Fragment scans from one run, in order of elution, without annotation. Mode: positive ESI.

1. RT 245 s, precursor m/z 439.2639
127.9929:6 140.1437:14 151.0722:33 163.0724:18 183.0988:15 195.0984:100 195.1352:7 223.1050:50 227.1247:20 239.0996:27 280.1344:6 307.1070:7 307.1531:8 313.1381:14 327.0794:16 343.1483:18 357.9140:6 365.1828:7 375.1749:9 381.1873:11 383.1381:20 437.1965:6

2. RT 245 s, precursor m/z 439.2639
181.1248:5 223.1530:18 237.2459:6 239.1968:38 307.3203:7 309.1173:8 327.3035:10 341.2351:5 351.3777:9 363.3239:24 365.3127:10 375.3302:100 376.3366:7 379.2986:24 380.6827:6 381.3297:22 383.3297:15 394.3368:8 407.3015:58 409.3320:99 421.3310:38 422.3935:5

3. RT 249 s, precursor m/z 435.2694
187.2326:39 211.1606:19 213.1602:17 229.2307:24 255.1982:17 269.2986:36 285.2773:15 287.2635:21 289.2315:12 303.3111:13 323.0770:23 329.3320:27 361.2576:64 375.4272:11 377.2406:13 387.3938:19 399.4382:11 401.4435:14 403.4712:20 417.4144:100 418.4542:14 426.8153:21

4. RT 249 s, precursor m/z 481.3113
123.0619:20 155.1113:11 157.0436:41 181.1958:12 195.2082:8 215.2227:11 239.2392:20 265.2572:26 295.2786:13 368.7648:10 369.3829:51 387.2351:54 400.4172:9 405.2659:86 407.4274:11 421.4277:18 423.3268:31 449.3565:12 462.3702:10 463.4227:70 464.4416:10 472.9051:100

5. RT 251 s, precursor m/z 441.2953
140.1435:56 187.1434:76 195.0986:60 237.0549:26 309.1331:50 309.1662:100 353.1977:37 363.8193:29 367.1931:53 369.3477:28 381.1889:40 381.2184:47 408.8060:28 432.4799:26

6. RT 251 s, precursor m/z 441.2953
183.1211:2 187.2263:100 253.3131:3 267.1952:2 269.2931:4 283.3474:4 293.3155:3 295.3703:6 309.3218:7 323.3716:3 343.2542:2 344.3421:2 353.4161:3 367.3919:7 383.3668:5 423.4357:12 424.3839:2

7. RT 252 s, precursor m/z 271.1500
100.0754:3 101.0595:2 113.0596:6 116.1066:2 123.1165:3 139.0723:3 156.1380:58 163.0723:100 180.1741:3 181.1775:4 183.0631:2 195.0983:72 197.0783:6 215.1747:6 241.1397:4 254.2296:3 271.1480:17

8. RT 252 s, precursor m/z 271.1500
74.1017:26 113.0816:8 156.1690:62 171.1786:6 180.2346:4 181.2090:3 195.1960:100 197.2041:7 225.2303:7 239.2405:8 241.2157:6 253.3000:16 254.2994:7

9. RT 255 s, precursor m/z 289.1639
97.9984:12 168.1997:12 199.2547:31 200.2350:10 213.2609:29 215.1885:21 216.0001:19 229.2671:12 230.1232:26 231.1489:17 241.2957:27 244.2979:46 247.1961:35 254.0964:100 273.1566:42

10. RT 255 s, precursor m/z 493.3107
187.1747:100 213.1995:6 239.1164:27 255.2600:5 269.2523:6 271.2002:9 277.2919:8 285.1825:5 287.3476:11 329.2253:6 361.3611:6 381.3057:7 399.2476:12 417.4166:15 419.4005:19 435.4119:17 459.4774:7 461.3655:22 474.7009:5 475.4926:26 476.3948:5 481.5126:6

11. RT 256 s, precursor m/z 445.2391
122.9952:8 137.1616:18 139.1118:7 181.1555:42 183.2081:11 195.2018:68 195.9740:7 197.2219:7 237.2521:12 239.2719:15 253.2233:73 253.9592:10 255.2502:7 295.2996:5 297.3211:7 311.3368:34 313.3113:58 353.3682:5 371.3641:100 413.4577:5 427.3581:12 429.2907:46

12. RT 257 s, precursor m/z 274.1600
94.0957:2 101.0596:13 109.0438:2 109.0646:6 111.0440:14 111.0802:29 113.0594:41 147.1161:4 151.1115:5 165.1272:4 169.1217:14 175.1111:8 183.1004:3 183.1365:6 193.1217:58 203.1063:7 211.1323:49 221.1167:41 239.1271:100 250.2033:2 251.1486:2 257.1377:26

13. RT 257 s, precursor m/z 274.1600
239.2184:22 257.2459:100 257.9429:11

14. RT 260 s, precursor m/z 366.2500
97.1145:34 99.0899:16 101.1173:18 113.1533:6 115.0975:26 123.1507:49 131.0942:9 137.1246:9 141.1630:12 145.0586:10 155.1626:12 169.1765:4 181.1359:13 245.2802:6 269.2724:17 278.3184:9 285.2342:6 287.2643:18 303.2225:100 321.3625:12 348.3745:66 349.3719:19

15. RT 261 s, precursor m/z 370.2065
89.0666:6 133.0991:8 177.1352:15 221.1415:7 265.2103:25 352.4229:5 353.2771:100 354.0332:3

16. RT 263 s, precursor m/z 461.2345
123.0413:27 137.0569:26 138.0650:5 139.0726:5 181.0831:40 183.0623:17 193.1194:4 195.0986:53 197.0779:16 209.1141:9 237.1090:6 237.1454:9 239.1255:6 253.1404:13 255.1197:100 269.1352:40 271.1510:7 313.1617:19 329.1570:30 387.2019:27 401.2500:15 461.2336:97

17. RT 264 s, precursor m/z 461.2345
123.0729:8 137.0206:13 181.1335:19 183.1116:6 195.1584:52 197.1768:10 209.1793:11 237.2464:11 239.2603:5 253.2281:13 255.2219:100 269.2516:49 271.0938:7 313.2899:22 327.2876:9 329.3202:57 369.3048:8 371.3680:5 387.3301:94 401.4095:35 429.3978:12 443.4517:8

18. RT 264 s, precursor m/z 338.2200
97.0650:65 100.1393:43 113.9942:43 135.0779:40 151.1744:37 254.1133:100 320.1874:49

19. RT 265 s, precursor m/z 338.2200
97.1102:26 101.1392:8 115.1143:47 123.0607:57 141.1375:16 156.8520:11 184.2127:7 224.0930:5 239.2689:6 254.1827:11 255.2532:7 264.2621:9 268.2308:5 275.2927:5 279.2885:10 282.2534:5 291.1037:5 293.3482:18 306.3535:13 320.3123:100 321.3179:88 322.0946:5

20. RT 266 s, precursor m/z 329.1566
123.0434:14 125.1106:4 137.0579:36 138.0117:6 139.0603:5 152.1671:3 165.1510:3 181.1697:17 183.1170:36 195.1192:16 197.1374:43 211.1543:6 223.1853:4 237.2587:4 239.1755:7 253.2274:4 255.1642:100 256.0793:5 269.2579:10 271.3264:2 297.2718:6 311.2719:9

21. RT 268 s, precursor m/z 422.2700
97.0682:7 99.1355:7 109.1085:10 113.1546:7 123.1502:27 137.1685:5 157.1825:16 165.1824:5 169.1832:11 207.2480:5 241.2524:13 267.2450:5 291.2157:3 307.3634:15 325.3336:37 341.2568:100 346.7442:4 359.2690:86 377.2035:20 387.2717:12 404.4230:49 405.3351:5

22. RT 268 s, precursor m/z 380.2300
97.0454:19 99.1142:12 109.1453:10 115.0333:13 123.0257:17 131.1617:7 141.1518:9 149.0976:5 155.0665:7 167.1544:6 169.1400:8 171.2226:6 187.1733:7 243.1784:8 299.2068:20 306.3123:35 317.2654:25 335.2016:32 345.3499:19 348.3185:15 362.2784:100 363.2888:17

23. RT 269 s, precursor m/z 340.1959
97.9848:28 111.1423:24 140.1063:43 140.1428:52 158.9087:28 245.2711:31 247.7295:30 250.1797:100 254.1929:39

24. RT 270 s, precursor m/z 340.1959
111.1089:4 154.1438:7 155.2049:10 186.2084:8 217.0086:3 238.2106:4 240.2281:5 250.2731:33 250.9818:7 254.2300:6 256.2979:5 267.3300:16 276.3131:5 284.3150:5 292.1371:4 304.2456:5 305.3253:9 308.3091:14 312.3285:8 322.3452:100 323.3039:38 325.3653:7

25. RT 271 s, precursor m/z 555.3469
157.1383:19 181.0891:15 195.2477:11 213.1862:11 215.1959:30 349.3678:9 363.3477:8 369.3639:12 423.5202:17 427.4793:15 443.3469:40 461.3560:59 478.9187:17 479.5495:100 481.3775:14 495.5655:25 497.3600:85 523.6405:9 537.4999:70 538.3128:13 546.2127:16 547.2775:11

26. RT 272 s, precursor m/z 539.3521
123.0831:30 137.1615:6 141.1291:4 157.1987:9 181.0979:36 215.1472:81 253.1921:4 255.2555:4 295.0815:4 393.4065:4 409.4098:13 411.4385:6 427.3078:16 429.3678:4 445.3027:47 463.3662:100 481.3061:31 506.3698:12 507.4227:4 521.5091:18 522.2734:38 530.8105:8

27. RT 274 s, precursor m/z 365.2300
123.1056:29 128.1217:6 147.9987:6 157.1122:7 165.1489:6 170.1941:15 193.1154:6 207.1466:10 219.2754:7 237.2462:6 277.3254:6 290.1641:11 291.2539:12 293.3208:13 301.3554:14 302.3465:22 307.3363:26 319.3957:13 320.3700:6 330.3987:10 347.3913:100 348.4208:10

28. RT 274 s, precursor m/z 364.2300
97.1186:19 99.0956:14 101.1209:18 113.1256:34 115.1540:34 123.0874:49 125.1168:18 157.1584:7 165.0655:6 169.1774:53 209.2337:7 215.0638:6 216.0613:8 232.1471:9 234.2088:9 251.2914:59 283.3326:9 285.0569:9 301.3159:36 345.2296:8 346.3752:100 347.3776:9

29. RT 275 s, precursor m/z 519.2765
137.1760:7 181.1674:23 195.1682:48 237.2120:14 239.1853:16 251.2827:7 253.2624:46 255.2134:50 267.2596:17 295.2636:11 311.2940:22 313.2380:59 327.2776:46 371.3297:21 385.3668:13 387.3419:59 427.3974:9 445.4046:100 459.4099:19 485.4134:7 487.4891:13 501.5073:6

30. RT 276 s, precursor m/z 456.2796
123.0728:25 249.9430:13 271.8372:15 309.3104:13 315.8442:19 326.3813:17 337.7377:20 348.3307:32 359.9359:20 368.3438:16 382.2421:28 392.2291:13 393.3420:16 403.9875:28 405.1253:12 421.4608:18 424.3637:78 425.3988:15 437.4913:17 438.3709:100 439.3691:39 447.9639:66

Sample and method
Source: Homo sapiens
Instrument: LTQ Orbitrap Velos
Sample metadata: treatment: icMERS-CoV infection; method: lipidomics LC-MS/MS positive mode, HSS T3 column, LTQ Orbitrap Velos; material: primary human airway epithelial cells; time: 12 h
Dataset: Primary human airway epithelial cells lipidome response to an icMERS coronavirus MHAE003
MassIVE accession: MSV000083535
